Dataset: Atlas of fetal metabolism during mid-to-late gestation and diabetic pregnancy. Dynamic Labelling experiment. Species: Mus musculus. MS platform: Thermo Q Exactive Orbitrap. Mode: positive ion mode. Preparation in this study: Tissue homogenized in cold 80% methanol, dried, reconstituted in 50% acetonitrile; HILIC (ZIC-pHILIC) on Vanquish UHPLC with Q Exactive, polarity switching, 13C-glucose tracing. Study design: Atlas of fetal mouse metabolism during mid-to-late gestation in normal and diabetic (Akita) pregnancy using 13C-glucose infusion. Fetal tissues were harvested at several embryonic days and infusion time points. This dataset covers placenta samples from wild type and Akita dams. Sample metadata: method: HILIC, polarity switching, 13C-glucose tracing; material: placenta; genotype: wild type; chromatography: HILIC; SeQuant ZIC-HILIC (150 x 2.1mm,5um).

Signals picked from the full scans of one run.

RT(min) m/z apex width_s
21.56 159.076 3.9e3 59
21.56 124.097 3.9e3 96
21.56 238.935 3.7e3 59
21.56 186.149 3.2e3 66
21.56 130.122 3.1e3 99
21.56 112.108 3.0e3 23
21.61 235.080 4.9e4 354
21.61 273.959 3.6e4 296
21.61 297.959 2.9e4 330
21.61 494.848 1.3e4 255
21.61 200.950 9.0e3 249
21.61 278.915 7.1e3 365
21.61 112.076 5.6e3 56
21.61 471.882 5.4e3 169
21.61 354.209 3.9e3 86
21.61 709.796 3.5e3 33
21.61 89.071 3.4e3 49
21.61 149.096 3.4e3 33
21.61 167.143 3.2e3 46
21.67 120.024 9.7e4 17
21.67 274.943 9.0e4 313
21.67 193.094 7.7e4 296
21.67 256.983 2.7e4 261
21.67 215.094 2.3e4 392
21.67 334.960 6.3e3 165
21.67 379.899 4.9e3 276
21.67 137.071 3.7e3 66
21.67 212.059 3.6e3 13
21.67 276.906 3.1e3 26
21.72 351.937 4.6e4 282
21.72 212.075 7.9e3 109
21.72 158.096 2.6e3 17
21.72 165.008 2.6e3 20
21.78 105.074 4.7e3 400
21.78 498.847 4.7e3 162
21.78 204.123 3.5e3 43
21.78 220.924 3.1e3 53
21.78 240.170 3.1e3 40
21.78 517.863 3.0e3 30
21.78 160.901 2.9e3 26
